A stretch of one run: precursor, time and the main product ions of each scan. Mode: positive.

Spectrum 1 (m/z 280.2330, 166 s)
208.0834  999, 187.0505  616, 205.0505  557, 202.0381  376, 179.0862  340, 177.0611  340, 161.0790  306, 159.1148  245, 176.0948  194, 178.1115  191, 249.0233  190, 220.0698  188, 247.9962  183, 163.0530  164, 262.0800  157, 231.0238  135, 186.0966  133, 135.1294  129, 209.0476  127, 203.0677  99, 190.9703  93, 204.1122  83

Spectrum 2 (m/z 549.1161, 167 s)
439.0104  999, 438.0559  589, 530.9777  388, 440.0011  279, 532.0327  216, 521.0070  211, 505.0364  147, 519.9320  108, 529.9869  99, 441.0077  94, 520.1959  86, 452.0110  85, 410.9959  75, 488.9875  63, 504.0273  59, 502.9673  57, 517.0466  57, 412.0072  55, 473.2704  51, 522.0601  49, 523.0378  48, 521.4427  44

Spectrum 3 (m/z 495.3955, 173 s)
436.0261  999, 437.0510  217, 334.0911  178, 435.0403  148, 464.0225  89, 332.1205  74, 335.1115  52, 469.1920  50, 438.1039  49

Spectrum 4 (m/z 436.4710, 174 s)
378.0581  999, 325.0208  954, 416.9134  641, 419.0311  561, 418.1049  539, 326.0095  461, 334.1258  351, 379.0029  322, 419.4246  322, 408.7281  314, 335.0842  303, 402.2811  243, 402.0645  235, 275.0269  228, 415.1898  227, 389.0242  212, 409.8959  210, 406.1913  208, 416.3847  206, 392.0977  205, 206.9998  204, 350.9282  198

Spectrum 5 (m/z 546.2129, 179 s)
518.1687  999, 519.1855  917, 472.2169  433, 500.2467  333, 528.0844  241, 473.1853  225, 520.1604  151, 527.1410  139, 366.0614  138, 517.1310  126, 529.1686  116, 501.1172  105, 482.0101  104, 504.0315  100, 520.9592  93, 499.8685  92, 531.6781  87, 313.2274  83, 501.2880  83, 544.2196  83, 519.9679  81, 534.2731  79

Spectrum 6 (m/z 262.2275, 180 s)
233.9522  999, 203.9168  847, 217.9280  794, 157.9476  760, 175.9392  657, 234.9535  466, 189.9487  465, 221.8885  388, 204.9412  287, 244.1431  279, 136.0055  265, 243.0729  185, 160.0293  180, 193.9405  173, 222.8345  169, 141.9274  162, 224.7688  154, 232.0370  150, 198.9500  143, 235.9694  135, 245.2593  124, 171.9621  116

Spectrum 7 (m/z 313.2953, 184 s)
267.1577  999, 295.1732  664, 227.1465  607, 213.1998  370, 225.1323  293, 228.1773  223, 197.0540  181, 278.1844  164, 257.0663  146, 205.0663  139, 211.1170  138, 268.1860  136, 183.2085  134, 185.0516  133, 173.1492  128, 189.1080  125, 229.0723  123, 285.0856  118, 252.0056  112, 109.0964  111, 157.1265  102, 254.1788  92

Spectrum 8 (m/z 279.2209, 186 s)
208.0206  999, 219.0108  978, 234.9816  931, 180.0645  545, 149.1224  499, 162.8030  473, 158.9688  430, 260.2152  390, 201.0772  332, 252.1139  318, 205.0234  295, 208.2409  290, 245.1580  287, 261.2072  286, 245.3067  240, 206.8828  236, 241.8031  229, 192.1370  228, 262.1017  210, 221.9666  189, 192.8677  184, 219.9002  175

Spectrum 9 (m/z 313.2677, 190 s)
295.1907  999, 267.1255  952, 227.1481  706, 296.1253  591, 257.1832  391, 253.1279  343, 228.1220  322, 268.1429  293, 277.1562  250, 161.2102  234, 251.1519  230, 254.0868  216, 239.1804  199, 252.1461  188, 211.1273  180, 197.1115  178, 293.9344  168, 173.1697  162, 285.8824  161, 285.0556  158, 149.1335  148, 109.0495  142

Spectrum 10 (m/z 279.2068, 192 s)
208.0821  999, 187.0393  849, 179.0393  744, 202.0473  598, 177.0496  411, 205.0833  332, 220.0771  302, 262.0836  205, 161.0306  182, 158.0861  168, 186.0794  150, 149.0437  144, 178.0533  136, 218.9989  132, 190.9584  128, 141.0707  126, 176.0732  121, 133.0599  120, 192.0583  120, 218.0710  117, 248.0334  114, 261.1360  112

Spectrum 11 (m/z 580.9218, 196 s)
302.0446  999, 272.0718  375, 271.0473  121, 303.0594  91, 254.0457  80, 270.0114  63, 335.1251  54, 273.1047  33, 213.0159  31

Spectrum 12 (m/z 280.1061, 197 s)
208.0734  999, 205.0372  620, 187.0552  487, 202.0616  415, 177.0762  356, 161.0616  255, 248.0288  239, 163.0808  202, 179.0633  186, 178.0535  180, 176.0751  172, 159.0485  165, 220.0931  162, 249.0706  119, 169.0826  114, 186.1090  112, 135.1035  109, 231.0781  97, 262.0730  92, 191.0557  89, 158.1216  86, 145.0699  83

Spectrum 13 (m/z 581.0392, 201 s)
302.0476  999, 271.9893  242, 271.0753  218, 562.8391  205, 546.1287  196, 253.9927  196, 561.9579  126, 552.0104  106, 521.9775  105, 563.7761  102, 519.1313  99, 516.1793  86, 536.9195  80, 518.1075  79, 554.0352  79, 301.0935  76, 534.0554  76, 528.3658  76, 303.0316  76, 483.9778  75, 270.0050  72, 476.2127  69

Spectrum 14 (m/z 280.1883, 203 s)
208.0259  999, 220.1360  933, 202.0607  832, 187.0272  701, 234.9727  587, 261.0377  518, 205.0378  510, 262.1542  497, 263.1291  488, 176.1122  463, 253.0032  445, 177.0295  427, 219.0320  374, 151.1264  351, 204.0672  310, 161.0632  304, 137.0551  302, 169.1172  300, 249.0599  277, 179.0504  267, 242.2572  247, 248.0074  240

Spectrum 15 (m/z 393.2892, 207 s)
300.0786  999, 375.0797  340, 216.0918  321, 361.0719  235, 301.0859  152, 333.1262  87, 343.0826  74, 376.1393  65, 362.0147  43, 217.0973  42

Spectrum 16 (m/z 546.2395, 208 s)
518.1730  999, 472.2059  672, 500.2012  525, 519.1513  492, 473.2318  295, 529.0425  272, 520.0914  263, 527.2579  195, 363.9435  167, 338.1029  161, 501.2679  155, 501.8836  145, 527.9122  139, 517.6625  136, 526.9370  128, 486.9720  123, 277.2486  118, 336.1039  116, 363.0023  105, 519.3035  104, 529.9805  103, 406.0264  101

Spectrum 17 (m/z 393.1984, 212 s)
300.1017  999, 375.1294  574, 216.0771  460, 361.0204  359, 301.0737  291, 375.9899  200, 261.9552  180, 268.1299  147, 333.1508  146, 269.2016  123, 335.1430  108, 320.0594  102, 233.9501  96, 251.0855  86, 374.1118  84, 240.1209  77, 292.1132  76, 371.3444  70, 134.0217  68, 278.9814  66, 353.7446  65, 337.8654  63

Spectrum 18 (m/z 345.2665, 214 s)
313.0967  999, 327.1676  158, 314.1218  151, 169.0692  109, 327.9570  96, 326.0327  48, 301.9995  45, 323.1742  39, 181.1630  37, 317.0362  37, 267.1432  34, 246.9002  30

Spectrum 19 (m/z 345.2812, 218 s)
313.0734  999, 328.0765  285, 327.1304  227, 169.0838  181, 300.9851  154, 316.8821  150, 298.0765  133, 304.0147  123, 324.6652  111, 244.9371  97, 233.9905  89, 307.9688  87, 148.9606  86, 289.9089  81, 333.2119  72, 329.9717  69, 323.9451  67, 266.1835  60, 318.0226  59, 301.1612  59, 328.9250  56, 285.0412  55

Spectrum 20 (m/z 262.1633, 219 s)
233.9517  999, 203.9211  835, 157.9881  818, 217.8897  768, 175.9679  584, 189.9282  498, 243.1198  383, 221.9033  330, 235.0463  230, 176.9263  205, 233.2670  168, 171.8826  144, 244.0873  135, 223.0171  129, 204.9157  128, 225.2040  127, 187.9411  127, 130.0571  118, 174.9484  117, 236.2167  114, 215.2028  104, 193.9863  102

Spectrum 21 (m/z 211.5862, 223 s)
183.1296  999, 194.0845  271, 155.0904  253, 166.0983  108, 192.1505  70, 191.9761  61, 149.0845  60, 138.1296  55, 168.1779  50, 192.9538  46, 110.1460  41, 184.1786  40, 181.9903  35, 171.8961  32, 170.8648  30

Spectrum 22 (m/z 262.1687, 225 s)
233.9635  999, 217.9358  886, 157.9337  798, 203.9244  648, 175.9542  502, 189.9180  413, 235.0678  329, 221.9138  243, 187.9089  138, 227.2760  118, 235.7725  103, 219.0013  93, 222.2063  79, 176.8380  78, 173.9465  78, 216.0045  78, 216.9624  76, 188.9442  70, 223.0329  69, 260.1199  67, 129.9460  64, 193.9070  62

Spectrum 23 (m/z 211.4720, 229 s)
183.1259  999, 191.9958  939, 191.8030  914, 170.1719  883, 127.1467  774, 184.9907  438, 181.0845  300, 138.1777  249, 193.9906  231, 155.1445  211, 155.9898  208, 169.1113  112

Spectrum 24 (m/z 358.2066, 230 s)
111.0591  999, 153.0833  420, 339.2646  295, 341.1805  249, 238.0438  236, 341.3593  166, 340.0322  160, 285.1296  150, 340.9380  146, 293.9906  114, 297.0566  108, 327.1503  106, 313.9403  106, 308.3032  97, 341.8354  93, 330.0022  92, 336.8028  91, 305.9907  90, 312.9594  89, 261.9125  86, 246.2323  74, 115.8973  74

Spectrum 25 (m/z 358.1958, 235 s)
341.2819  999, 111.0814  993, 152.9737  810, 338.9635  703, 159.1781  551, 330.1325  500, 339.2785  499, 340.2490  477, 300.0140  411, 336.0405  407, 187.1468  379, 210.9907  332, 314.0594  314, 255.1485  260, 311.1383  257, 337.1896  254, 115.1386  244, 315.9350  244, 301.2418  240, 257.2731  233, 321.1618  228, 147.0527  225

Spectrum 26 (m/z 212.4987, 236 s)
182.9750  999, 193.0366  794, 166.1157  747, 114.1468  513, 195.9432  400, 121.0901  373, 170.0202  330, 168.1467  285, 194.0377  254, 167.0845  231, 155.0329  229, 125.0219  212, 195.0532  204, 151.8960  156, 153.1776  155, 183.0977  152, 135.1458  140, 190.9270  82, 151.0836  81, 148.0519  61

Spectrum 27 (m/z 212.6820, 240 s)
193.1212  999, 170.0919  919, 183.1610  790, 147.1334  601, 151.1222  499, 165.0842  332, 175.1346  249, 111.1155  225, 127.0126  222, 194.0841  197, 174.9646  182, 199.9594  137, 186.1154  107, 121.1447  96, 197.0203  94, 185.0199  94, 179.1142  92, 142.9538  46

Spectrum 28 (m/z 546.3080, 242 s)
472.2026  999, 529.1840  264, 473.2402  214, 518.1361  210, 500.1952  199, 501.0328  177, 530.1742  176, 502.0304  145, 501.2497  131, 528.0055  107, 462.0506  106, 519.2195  99, 486.9773  98, 520.2618  95, 527.0403  92, 526.7971  86, 535.9552  85, 391.1007  74, 498.9150  70, 441.7409  69, 447.0807  69, 405.9593  64

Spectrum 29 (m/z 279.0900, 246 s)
219.0229  999, 179.1652  902, 208.0430  669, 260.9608  663, 219.9666  577, 233.0527  564, 204.0113  560, 157.0843  547, 259.0723  546, 260.1801  516, 262.1455  493, 137.0412  469, 131.0579  435, 234.9511  434, 174.9905  430, 187.0842  413, 229.8671  400, 245.2089  392, 261.1447  374, 246.1156  372, 168.0361  360, 261.7094  348

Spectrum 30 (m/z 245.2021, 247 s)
217.0658  999, 120.1098  606, 215.9680  254, 225.1578  194, 226.0277  184, 199.0670  169, 201.0150  150, 180.1467  144, 126.0532  119, 227.0911  116, 186.9278  116, 144.0990  111, 128.0845  106, 172.9479  102, 227.9590  79, 215.2406  77, 161.1469  74, 204.9903  71, 197.9279  55, 209.1736  43, 137.9908  41, 163.0829  34

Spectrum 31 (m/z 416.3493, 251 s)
399.1452  999, 356.1055  430, 371.1761  378, 400.1602  120, 381.1198  116, 398.1759  104, 372.1479  102, 387.0143  93, 396.9610  83, 397.1646  70, 380.3434  68, 384.0744  66, 247.0557  62, 280.0652  61, 351.9308  58, 294.0948  53, 161.8649  53, 213.0514  49, 205.0495  49, 387.7923  47, 357.1013  47, 389.0525  46

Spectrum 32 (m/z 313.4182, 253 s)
227.1690  999, 267.1414  857, 295.1873  819, 268.1270  484, 297.0681  443, 228.2413  341, 211.2363  319, 251.1979  317, 277.1781  310, 229.0826  286, 201.1365  277, 296.1935  260, 293.8568  254, 195.1521  233, 218.9989  216, 298.0113  216, 257.1236  206, 221.0706  197, 283.8179  196, 213.0735  193, 285.9640  192, 239.1239  189

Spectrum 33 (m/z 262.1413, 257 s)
203.9200  999, 217.9472  920, 233.9924  893, 157.9381  386, 189.9211  381, 175.8815  324, 221.9860  257, 171.9438  203, 231.9870  159, 234.9795  154, 204.9506  139, 193.9724  112, 215.1184  100, 135.9630  94, 158.9682  93, 216.0519  92, 243.1196  88, 129.9830  84, 192.0047  83, 222.7623  77, 218.9832  69, 251.7466  68

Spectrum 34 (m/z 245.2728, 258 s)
217.1085  999, 120.1128  776, 173.0869  208, 227.1393  190, 189.0747  120, 228.1046  98, 161.0038  97, 210.0781  92, 200.0300  83, 218.1025  78, 208.9970  70, 159.0844  67, 201.1228  63, 186.1101  62, 121.0835  60, 147.0840  60, 225.8667  52, 144.0530  52, 190.0219  48, 165.0527  47, 197.0280  44, 166.9955  41

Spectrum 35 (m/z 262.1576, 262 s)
233.9390  999, 203.9094  816, 157.9510  788, 231.9707  762, 217.9103  735, 175.9432  514, 189.9270  475, 219.0304  255, 235.0052  202, 233.0448  183, 217.0276  181, 215.9845  174, 129.9917  172, 193.9975  143, 187.9621  140, 221.9071  126, 205.9313  122, 245.0085  117, 243.0589  115, 235.9753  101, 185.9805  98, 250.3064  97

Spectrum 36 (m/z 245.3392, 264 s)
217.0572  999, 120.0933  633, 227.1510  574, 186.0769  345, 225.9183  344, 167.1405  283, 228.9275  268, 170.8966  266, 185.0843  266, 197.0639  226, 219.9829  220, 172.0217  220, 149.1155  202, 200.1234  195, 187.1155  194, 176.0217  192, 201.8651  182, 204.2096  170, 153.1730  164, 141.1470  163, 174.9933  155, 144.0558  137

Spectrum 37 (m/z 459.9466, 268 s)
290.9556  999, 443.1507  413, 291.9700  352, 415.1889  115, 261.9558  115, 263.0092  114, 442.1019  111, 441.0676  108, 384.0469  57, 431.1245  48, 385.0206  42, 336.8112  38, 401.1083  36, 444.1626  36, 338.1311  35, 430.1900  34, 425.1280  33, 295.2052  32, 429.1356  31, 323.1002  31

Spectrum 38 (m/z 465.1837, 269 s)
447.1552  999, 448.1583  872, 429.2318  378, 419.1697  360, 446.1240  333, 420.2089  247, 377.0596  239, 422.0501  227, 332.1109  226, 428.9889  224, 401.9648  215, 449.1540  201, 369.0220  197, 433.0765  195, 422.9554  183, 275.1072  182, 442.1669  179, 309.1798  175, 194.9596  164, 438.8754  159, 447.8732  158, 185.0935  155

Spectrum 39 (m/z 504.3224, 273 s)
487.1933  999, 459.2176  731, 488.2340  237, 469.1379  233, 486.1419  196, 485.2223  180, 475.2370  138, 205.0361  115, 460.0728  108, 457.1060  99, 476.1329  94, 477.1497  93, 336.0898  85, 460.3347  79, 487.9123  75, 468.1569  74, 482.0640  64, 432.0568  62, 399.0547  60, 476.8938  59, 370.8709  56, 465.1471  56

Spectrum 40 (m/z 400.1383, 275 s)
355.1228  999, 327.1257  932, 381.1595  681, 383.0828  418, 371.1449  269, 341.0430  256, 207.0153  252, 367.4276  231, 328.1953  218, 288.1644  199, 205.0558  188, 382.0910  186, 364.9766  155, 390.8785  142, 382.6746  134, 276.9694  132, 356.2229  129, 381.7464  124, 276.1781  123, 189.0736  122, 249.1294  121, 362.9885  120

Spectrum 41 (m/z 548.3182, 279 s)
531.1804  999, 503.2221  553, 532.1729  243, 504.2072  195, 513.1544  125, 205.0926  122, 249.0645  77, 177.1052  76, 530.1477  72, 459.2489  60, 265.0727  58, 309.1116  56, 529.1161  49, 415.1953  42, 221.1015  40, 519.1549  39, 472.2953  37, 327.7092  31

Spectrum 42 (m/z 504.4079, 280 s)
487.1404  999, 476.0918  512, 488.1516  466, 477.1905  423, 459.2092  395, 486.1260  298, 485.1632  258, 460.2093  242, 458.1671  215, 470.1175  154, 467.1568  143, 485.9005  136, 229.1045  128, 430.0203  127, 475.3050  122, 486.3884  120, 459.9229  118, 468.1507  117, 440.0335  116, 492.9482  107, 471.1606  106, 496.3076  104

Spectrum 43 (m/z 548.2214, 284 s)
531.1511  999, 503.2083  817, 529.1060  530, 532.1351  450, 530.0067  413, 473.1717  280, 519.1708  261, 504.2435  224, 538.9459  181, 205.1178  173, 489.9914  172, 530.3008  171, 522.8859  156, 486.9663  155, 485.0688  150, 520.1398  132, 415.1256  131, 512.0853  128, 221.1380  128, 502.0214  125, 301.1126  123, 249.2338  121

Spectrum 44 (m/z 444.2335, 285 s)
371.1777  999, 399.1457  603, 425.1412  391, 205.0745  192, 427.1734  171, 426.2743  171, 381.1115  154, 400.1624  116, 384.1107  111, 292.9606  110, 177.1063  94, 365.1160  89, 416.0717  89, 310.0338  88, 283.1612  87, 372.0946  83, 312.0802  78, 390.6760  75, 386.9527  74, 353.0382  73, 358.0367  72, 402.8594  69

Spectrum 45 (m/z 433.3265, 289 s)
223.1404  999, 251.0953  454, 195.1361  381, 415.1281  264, 397.0932  144, 224.0656  132, 416.1118  66, 252.0888  60, 196.1411  57, 414.1370  56, 398.1652  49, 251.8693  46, 404.0560  44

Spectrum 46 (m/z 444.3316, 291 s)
415.1879  999, 371.1642  444, 400.1065  424, 425.1451  409, 427.0828  243, 426.2114  219, 204.9365  192, 399.1271  185, 249.0253  183, 416.2271  182, 425.8519  167, 372.1696  156, 355.1672  131, 205.1071  121, 430.2094  118, 221.1129  111, 385.0185  108, 417.2741  101, 337.8362  100, 428.0806  97, 334.9412  92, 349.1263  90

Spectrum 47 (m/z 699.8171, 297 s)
681.8102  999, 679.8427  878, 682.7928  297, 680.8269  236, 662.7551  39

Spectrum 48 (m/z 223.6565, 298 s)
205.0527  999, 179.1150  268, 147.1143  137, 191.0678  132, 207.1224  80, 206.0809  77, 173.0981  73, 177.0559  72, 145.0893  47, 181.0694  45

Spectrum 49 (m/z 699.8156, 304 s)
681.8305  999, 679.8220  731, 681.0016  649, 682.1328  538, 680.1912  422, 682.9235  336, 642.0679  303, 604.8177  252, 678.1781  232, 641.0074  231, 683.2173  230, 577.8121  186, 681.1982  184, 654.9008  174, 652.9983  170, 662.9008  169, 566.0087  169, 691.1974  162, 351.2795  158, 637.8883  152, 663.2764  151, 556.0640  143

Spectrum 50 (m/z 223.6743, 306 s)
205.0797  999, 179.1040  433, 207.0182  398, 165.0459  328, 147.1296  232, 181.0093  165, 191.0629  142, 113.0683  123, 173.0192  90, 206.0453  78, 167.0873  71, 152.1065  64, 175.1087  57, 145.1790  57, 193.0331  53, 151.0743  51, 137.0706  50, 123.1140  47, 177.0568  36, 203.8592  34, 139.0308  31

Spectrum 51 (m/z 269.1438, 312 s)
251.0924  999, 209.0628  421, 185.1086  279, 233.1113  243, 207.0244  158, 141.0451  152, 225.1028  122, 213.0976  111, 191.1427  108, 182.9588  98, 186.1638  97, 167.0483  87, 252.2270  74, 223.2143  74, 210.0149  74, 250.1353  72, 241.0507  67, 224.0279  67, 165.0604  66, 195.0296  63, 221.1797  59, 139.0524  57

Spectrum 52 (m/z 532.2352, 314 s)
514.1500  999, 515.1730  992, 472.1764  972, 513.0884  878, 514.9113  815, 516.1326  800, 485.0404  744, 486.0769  606, 513.3302  543, 459.2697  518, 488.0633  490, 503.1487  478, 470.1957  441, 489.1768  431, 471.0442  393, 278.1752  374, 473.1980  365, 371.1295  364, 497.0891  321, 506.1201  321, 433.1728  305, 487.0672  301

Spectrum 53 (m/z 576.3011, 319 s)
559.0851  999, 558.1544  916, 557.1415  890, 501.1462  434, 560.0984  396, 547.1605  307, 559.3229  304, 541.2500  277, 501.9970  270, 544.9905  260, 517.0517  252, 515.9763  247, 503.1867  246, 517.9280  236, 532.1679  225, 205.1002  223, 485.0713  214, 539.0389  204, 414.1647  203, 541.7001  194, 257.7405  193, 463.2224  184

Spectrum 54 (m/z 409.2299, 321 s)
391.1410  999, 337.1015  754, 308.9966  718, 390.1140  579, 283.1596  570, 392.0594  546, 351.0848  492, 390.3333  362, 281.1200  284, 349.2021  280, 362.9281  279, 379.2171  243, 190.0569  221, 225.0540  192, 323.1330  190, 373.1599  187, 368.1195  184, 394.0252  182, 294.0609  174, 393.0493  170, 346.9225  168, 287.1279  167

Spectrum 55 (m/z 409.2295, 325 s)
391.0997  999, 283.1338  675, 390.1302  658, 393.1214  490, 392.1426  355, 391.8665  338, 308.9999  330, 350.0047  328, 162.1098  288, 363.2823  274, 349.0576  251, 189.0760  225, 292.1524  223, 258.0986  222, 309.1653  210, 395.2810  206, 345.0938  202, 190.0327  202, 351.1393  199, 289.0968  192, 337.1516  192, 366.1425  179

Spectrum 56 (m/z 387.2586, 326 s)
369.1847  999, 370.1317  330, 368.1086  328, 327.0800  201, 371.1116  188, 351.0981  180, 349.9171  171, 329.0432  158, 269.1689  140, 373.1392  137, 367.8936  133, 285.1709  120, 287.0076  105, 293.0843  102, 309.1067  93, 315.7505  89, 351.9406  87, 371.7597  87, 358.0398  85, 345.0091  83, 365.0955  82, 229.0185  76

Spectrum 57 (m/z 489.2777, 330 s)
237.1068  999, 471.1795  809, 209.1456  530, 472.1546  392, 265.1060  382, 453.1778  361, 238.1708  176, 470.0882  161, 443.0554  134, 454.1816  87, 469.1005  69, 470.3109  66, 473.1728  66, 452.2281  66, 410.0151  64, 451.1520  59, 334.2749  58, 445.1289  56, 436.1247  52, 429.0845  47, 460.0399  46, 444.0260  46

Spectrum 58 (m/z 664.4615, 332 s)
607.3773  999, 551.2583  535, 608.2367  387, 645.0787  309, 552.3019  293, 646.1005  285, 647.1526  281, 604.0457  178, 646.8201  166, 608.4045  151, 619.5980  123, 630.2059  109, 606.1552  104, 615.1376  103, 622.1544  93, 603.1113  92, 646.4166  91, 619.1826  90, 655.9971  88, 591.9972  87, 608.8455  84, 600.1478  82

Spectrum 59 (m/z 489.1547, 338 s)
471.1694  999, 472.1576  575, 469.2186  439, 453.1657  343, 470.1931  291, 237.1095  276, 454.2010  217, 451.2498  193, 473.1927  186, 444.1551  170, 415.1943  131, 209.1239  117, 452.2001  113, 457.1683  96, 363.1030  94, 442.0839  89, 431.1073  85, 446.9164  84, 482.6509  82, 405.2018  82, 480.0811  79, 429.1888  79

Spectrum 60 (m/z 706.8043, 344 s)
398.3316  999, 560.3269  882, 561.2841  678, 399.3171  659, 460.2568  196, 562.3060  184, 400.3036  126, 442.2798  98, 688.2978  54, 660.8033  49, 563.2841  47, 559.2225  46, 682.7719  45, 683.6532  43, 659.3656  41, 691.2016  40, 662.2101  40, 441.2451  36, 672.2459  36, 196.1783  35, 653.8089  34, 688.8521  34

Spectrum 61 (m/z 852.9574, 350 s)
707.3923  999, 706.4286  743, 708.3571  464, 423.1447  311, 399.3341  193, 398.3461  177, 850.5715  129, 709.5942  87, 805.0437  85, 706.6833  80, 832.2942  71, 842.6280  58

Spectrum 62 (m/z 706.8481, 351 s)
561.3049  999, 460.2068  994, 398.2818  886, 560.2992  802, 399.3063  378, 690.2355  303, 442.1691  236, 414.2351  230, 562.3442  193, 424.1814  183, 381.3187  173, 670.0857  169, 648.1457  159, 687.2538  157, 675.3951  151, 287.0848  151, 688.0929  151, 671.4489  150, 390.1974  143, 641.7097  136, 561.4543  133, 383.9906  128

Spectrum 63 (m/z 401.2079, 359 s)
383.2107  999, 365.1921  508, 337.2065  247, 384.1634  240, 382.2148  201, 381.1337  177, 347.1745  150, 355.2513  149, 364.1769  111, 323.1603  104, 353.1581  79, 177.0823  79, 259.1612  75, 319.0870  73, 215.1723  72, 301.1685  68, 295.1410  67, 223.1310  62, 285.1866  62, 251.0786  62, 272.2270  61, 283.1736  61

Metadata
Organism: Fungi
Acquired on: amaZon X
Preparation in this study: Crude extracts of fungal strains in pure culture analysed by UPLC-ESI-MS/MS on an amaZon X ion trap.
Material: crude extract of pure fungal culture
Setting: root endosphere isolate
Method: UPLC-ESI-MS/MS, amaZon X
Title: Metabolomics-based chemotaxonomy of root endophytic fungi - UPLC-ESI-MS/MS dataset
